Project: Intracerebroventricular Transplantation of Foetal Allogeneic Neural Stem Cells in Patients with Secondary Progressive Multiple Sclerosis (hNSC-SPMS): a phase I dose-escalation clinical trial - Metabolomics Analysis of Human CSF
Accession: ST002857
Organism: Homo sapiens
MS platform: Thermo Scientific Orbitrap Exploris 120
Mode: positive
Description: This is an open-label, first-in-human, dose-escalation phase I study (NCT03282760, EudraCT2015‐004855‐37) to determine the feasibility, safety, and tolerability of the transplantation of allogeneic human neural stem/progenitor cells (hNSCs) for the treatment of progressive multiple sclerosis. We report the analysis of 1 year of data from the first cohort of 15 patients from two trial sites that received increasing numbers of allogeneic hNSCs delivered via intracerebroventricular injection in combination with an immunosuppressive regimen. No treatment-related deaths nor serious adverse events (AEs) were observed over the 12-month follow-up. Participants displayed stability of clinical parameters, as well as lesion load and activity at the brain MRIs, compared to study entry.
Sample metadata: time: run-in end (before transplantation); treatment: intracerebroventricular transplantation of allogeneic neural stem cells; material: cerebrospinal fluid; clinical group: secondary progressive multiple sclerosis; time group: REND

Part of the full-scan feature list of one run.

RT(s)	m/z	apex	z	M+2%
124	302.3054	5.0e5	-	-
124	213.6005	4.0e5	2	-
124	387.2742	4.0e5	1	-
124	277.1283	3.3e5	-	-
124	234.1137	1.3e5	-	-
124	277.2163	1.1e5	-	-
124	185.1172	1.1e5	-	-
124	799.6695	1.1e5	-	-
124	783.6373	6.1e4	-	-
124	822.6371	5.6e4	-	-
124	206.5126	7.7e5	-	-
124	451.2305	6.8e5	1	-
124	339.0542	6.2e5	-	-
124	299.0618	3.8e5	-	-
124	235.1304	1.8e5	-	-
124	407.0418	1.5e5	-	-
124	227.0259	1.4e5	-	-
124	318.3003	1.4e5	-	-
124	158.9639	1.3e5	-	-
124	406.8397	1.3e5	-	-
124	230.1056	1.2e5	-	-
124	397.3246	1.2e5	-	-
124	322.0778	1.1e5	-	-
124	371.3168	1.0e5	-	-
124	544.3462	9.4e4	-	-
124	772.5830	8.5e4	-	-
124	340.0534	8.0e4	-	-
124	366.3067	7.0e4	-	-
124	815.6922	6.7e4	-	-
124	393.2978	6.5e4	-	-
124	786.0915	5.2e4	-	-
125	258.2792	3.6e5	1	-
125	361.0363	3.1e5	-	-
125	85.0761	2.7e5	-	-
125	357.3014	1.9e5	2	-
125	397.8345	1.2e5	-	-
125	256.2999	1.1e5	-	-
125	398.8423	1.1e5	-	-
125	281.0511	8.9e4	-	-
125	207.0122	8.7e4	-	-
125	101.0711	8.5e4	-	-
125	300.0611	8.1e4	-	-
125	329.3163	7.5e4	-	-
125	400.3380	7.1e4	-	-
125	341.0511	6.8e4	-	-
125	391.3328	6.6e4	-	-
125	195.1379	6.3e4	-	-
125	267.1957	5.0e4	-	-
125	161.0812	2.4e5	-	-
125	199.1693	1.2e5	-	-
125	810.6555	6.9e4	-	-
125	838.6323	6.8e4	-	-
125	184.0733	5.2e4	-	-
125	241.2163	4.9e4	-	-
125	112.5197	4.8e4	-	-
125	407.3462	1.7e5	-	-
125	393.3303	1.4e5	-	-
125	370.3092	1.3e5	-	-
125	225.1962	8.3e4	-	-
125	784.1865	8.0e4	-	-
125	149.0233	7.9e4	-	-
125	291.1568	4.9e4	-	-
125	225.1849	4.8e4	-	-
126	406.3381	2.3e5	-	-
126	689.1622	1.4e5	-	-
126	645.1870	8.7e4	-	-
126	214.2529	8.7e4	-	-
126	151.1118	6.1e4	-	-
126	355.2776	5.4e4	-	-
126	813.5611	5.3e4	-	-
126	136.0216	2.8e5	-	-
126	398.3409	2.3e5	-	-
126	343.2857	5.9e4	-	-
126	113.5175	5.1e4	-	-
126	261.1098	4.8e5	-	-
126	384.3249	2.0e5	-	-
126	693.1174	1.3e5	1	54
126	379.3145	9.6e4	-	-
126	421.7661	7.8e4	-	-
126	807.5749	6.1e4	-	-
126	163.0753	5.0e4	-	-
126	328.3211	6.9e5	1	-
126	795.5754	2.8e5	2	-
126	435.2355	2.5e5	-	-
126	270.3156	1.6e5	-	-
126	783.1865	1.3e5	-	-
126	505.3351	1.1e5	-	-
126	272.2220	9.2e4	-	-
126	411.2719	8.6e4	-	-
126	787.5461	4.8e4	-	-
127	374.3265	1.7e5	-	-
127	393.8319	9.4e4	-	-
127	167.1066	1.1e5	-	-
127	211.1693	9.3e4	-	-
127	193.1587	8.2e4	-	-
127	152.0706	6.0e4	-	-
127	155.1066	5.7e4	-	-
127	757.6223	2.1e5	1	-
127	718.5752	5.8e4	-	-
127	420.7913	5.5e4	-	-
127	139.1118	5.0e4	-	-
127	876.5707	8.2e5	1	19
127	362.9264	7.6e5	-	-
127	834.5992	7.4e5	1	-
127	159.9692	7.2e5	-	-
127	304.8943	6.8e5	-	-
127	216.9227	6.1e5	-	-
127	832.5835	5.9e5	1	-
127	270.9777	5.8e5	-	-
127	294.9390	5.8e5	-	-
127	430.9139	5.6e5	-	-
127	140.0683	5.5e5	-	-
127	833.6513	3.9e5	1	-
127	813.6855	3.9e5	-	-
127	785.6537	3.6e5	1	-
127	766.5727	3.5e5	1	-
127	180.9898	3.4e5	-	-
127	80.9479	3.1e5	-	-
127	807.6354	2.9e5	1	-
127	744.5909	2.9e5	1	-
127	818.6044	2.8e5	1	-
127	835.6675	2.7e5	1	-
127	372.8818	2.7e5	-	-
127	918.5420	2.6e5	1	-
127	734.5702	2.5e5	1	-
127	756.5521	2.4e5	1	-
127	768.5896	2.3e5	1	-
127	218.9197	2.1e5	-	-
127	792.5883	2.0e5	1	-
127	498.9015	1.9e5	-	-
127	753.5885	1.9e5	1	-
127	186.9809	1.9e5	-	-
127	779.6040	1.8e5	1	-
127	181.9882	1.8e5	-	-
127	944.5586	1.7e5	-	-
127	440.8693	1.7e5	-	-
127	902.5861	1.7e5	-	-
127	139.9633	1.5e5	-	-
127	794.6067	1.5e5	1	-
127	183.9856	1.4e5	-	-
127	900.5706	1.4e5	-	-
127	465.1275	1.3e5	-	-
127	816.5886	1.2e5	-	-
127	758.5708	1.1e5	-	-
127	377.0233	1.1e5	-	-
127	836.6169	1.1e5	1	-
127	352.8977	1.0e5	-	-
127	420.8851	9.4e4	-	-
127	780.5524	9.1e4	-	-
127	566.8890	9.0e4	-	-
127	226.0424	8.1e4	-	-
127	844.6181	7.5e4	-	-
127	821.6517	7.0e4	-	-
127	772.6223	6.7e4	-	-
127	858.5987	5.7e4	-	-
127	831.6356	5.4e4	-	-
127	842.6041	5.3e4	-	-
127	806.5691	5.0e4	-	-
128	263.0562	8.3e5	-	-
128	812.6175	7.8e5	1	19
128	225.0429	6.2e5	-	-
128	811.6695	5.7e5	1	-
128	731.6069	3.0e5	-	-
128	796.6223	2.6e5	1	15
128	249.0585	2.1e5	-	-
128	286.3104	1.8e5	1	-
128	138.9954	1.8e5	-	-
128	770.6067	1.8e5	1	-
128	746.6074	1.6e5	1	-
128	265.0898	1.4e5	-	-
128	809.6533	1.4e5	-	-
128	208.0319	1.3e5	-	-
128	316.3211	1.0e5	-	-
128	774.6014	1.0e5	-	-
128	209.9461	9.7e4	-	-
128	781.6197	9.7e4	-	-
128	325.1988	8.9e4	-	-
128	265.0532	6.2e4	-	-
128	800.6731	6.0e4	-	-
128	413.7799	5.5e4	-	-
128	298.1108	2.2e5	-	-
128	151.1230	1.2e5	-	-
128	313.2374	7.5e5	-	-
128	151.1118	3.9e5	-	-
128	375.2119	3.3e5	-	-
128	109.0650	2.3e5	-	-
128	99.0138	1.7e5	-	-
129	301.0753	5.0e5	-	-
129	409.2561	4.4e5	-	-
129	241.0743	2.2e5	-	-
129	491.2618	2.1e5	-	-
129	209.1536	2.0e5	-	-
129	407.3463	1.5e5	-	-
129	304.2999	7.5e5	1	-
129	299.1041	7.3e5	-	-
129	415.2116	5.3e5	-	-
129	341.1959	4.3e5	-	-
129	258.2792	3.0e5	1	-
129	419.2407	1.3e5	-	-
129	798.0937	1.1e5	-	-
